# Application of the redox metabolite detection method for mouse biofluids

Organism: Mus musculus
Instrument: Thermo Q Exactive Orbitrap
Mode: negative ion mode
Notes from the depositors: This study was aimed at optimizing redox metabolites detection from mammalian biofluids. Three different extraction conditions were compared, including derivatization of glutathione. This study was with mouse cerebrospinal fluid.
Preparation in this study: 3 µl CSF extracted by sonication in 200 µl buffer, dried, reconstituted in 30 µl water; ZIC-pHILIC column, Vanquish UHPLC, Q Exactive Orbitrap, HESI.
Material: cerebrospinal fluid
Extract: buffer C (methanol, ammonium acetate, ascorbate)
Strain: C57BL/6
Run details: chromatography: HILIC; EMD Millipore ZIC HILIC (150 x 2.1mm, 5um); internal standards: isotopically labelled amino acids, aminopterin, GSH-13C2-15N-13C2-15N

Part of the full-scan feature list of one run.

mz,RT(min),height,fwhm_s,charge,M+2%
152.989,10.46,3.4e4,11,-,-
114.020,10.46,3.2e4,33,-,-
103.040,10.46,3.0e4,28,-,-
239.140,10.46,2.7e4,24,-,-
163.113,10.46,2.3e4,22,-,-
249.171,10.46,2.0e4,28,-,-
328.950,10.48,2.1e4,14,-,-
100.986,10.50,2.1e5,402,-,-
192.973,10.50,8.3e4,18,-,-
327.034,10.50,7.0e4,9,-,-
197.007,10.50,5.7e4,9,-,-
145.062,10.50,5.5e4,9,-,-
116.007,10.50,4.6e4,9,-,-
297.883,10.50,4.5e4,8,-,-
170.994,10.50,4.2e4,18,-,-
295.885,10.50,4.0e4,9,-,-
93.019,10.50,4.0e4,33,-,-
116.960,10.50,4.0e4,37,-,-
232.925,10.50,3.8e4,22,-,-
206.031,10.50,3.6e4,28,-,-
134.865,10.50,3.4e4,15,-,-
174.017,10.50,3.3e4,26,-,-
407.045,10.50,3.2e4,9,-,-
298.047,10.50,3.1e4,21,-,-
159.066,10.50,3.0e4,28,-,-
388.033,10.50,2.4e4,16,-,-
144.030,10.50,2.3e4,24,-,-
412.995,10.50,2.3e4,13,-,-
136.863,10.50,2.2e4,13,-,-
501.216,10.50,2.2e4,9,-,-
108.045,10.50,2.1e4,15,-,-
373.039,10.52,2.4e5,4,-,-
374.042,10.52,1.8e5,4,-,-
332.062,10.52,1.3e5,10,1,-
358.047,10.52,1.2e5,4,-,-
349.042,10.52,1.2e5,6,-,-
278.998,10.52,9.5e4,10,-,-
253.002,10.52,7.5e4,10,-,-
361.023,10.52,6.4e4,10,-,-
389.034,10.52,6.0e4,10,-,-
339.057,10.52,4.2e4,6,-,-
302.052,10.52,3.9e4,4,-,-
234.992,10.52,3.5e4,7,-,-
304.067,10.52,3.3e4,9,-,-
395.020,10.52,2.4e4,5,-,-
278.002,10.52,2.1e4,9,-,-
201.004,10.53,9.5e4,18,-,-
132.868,10.53,8.0e4,15,-,-
125.900,10.53,6.0e4,9,-,-
74.994,10.53,4.8e4,39,-,-
193.035,10.53,4.6e4,24,-,-
222.915,10.53,4.2e4,18,-,-
150.002,10.53,3.5e4,26,-,-
180.958,10.53,3.3e4,11,-,-
286.970,10.53,2.8e4,10,-,-
318.966,10.53,2.3e4,8,-,-
112.040,10.53,2.3e4,24,-,-
380.048,10.57,1.6e5,11,-,-
140.012,10.57,8.2e4,13,-,-
116.035,10.57,5.6e4,117,-,-
122.968,10.57,5.1e4,20,-,-
188.020,10.57,4.9e4,18,-,-
198.986,10.57,4.8e4,15,-,-
198.954,10.57,4.7e4,20,-,-
398.058,10.57,4.1e4,9,-,-
228.932,10.57,3.9e4,11,-,-
152.035,10.57,3.8e4,37,-,-
92.025,10.57,3.5e4,18,-,-
162.960,10.57,3.2e4,13,-,-
321.046,10.57,3.2e4,10,-,-
169.123,10.57,2.9e4,26,-,-
140.966,10.57,2.5e4,15,-,-
305.212,10.57,2.3e4,13,-,-
143.035,10.57,2.1e4,9,-,-
139.004,10.57,2.0e4,9,-,-
156.943,10.61,1.1e5,15,-,-
154.947,10.61,7.1e4,31,-,-
140.978,10.61,5.1e4,15,-,-
188.939,10.61,4.2e4,11,-,-
118.952,10.61,2.9e4,9,-,-
328.925,10.61,2.2e4,4,-,-
333.059,10.64,4.4e4,12,-,-
109.041,10.64,4.0e4,46,-,-
258.921,10.64,3.5e4,13,-,-
114.936,10.64,3.1e4,24,-,-
103.999,10.64,3.0e4,20,-,-
174.947,10.64,2.7e4,15,-,-
183.103,10.64,2.5e4,28,-,-
428.991,10.64,2.2e4,9,-,-
375.038,10.66,2.5e5,4,-,-
351.057,10.66,2.0e5,4,-,-
359.043,10.66,1.9e5,3,-,-
364.991,10.66,1.1e5,4,-,-
332.063,10.66,8.6e4,4,-,-
374.042,10.66,7.0e4,4,-,-
306.985,10.66,6.1e4,4,-,-
361.022,10.66,5.5e4,3,-,-
393.049,10.66,5.0e4,3,-,-
358.047,10.66,4.4e4,4,-,-
253.002,10.66,3.9e4,6,-,-
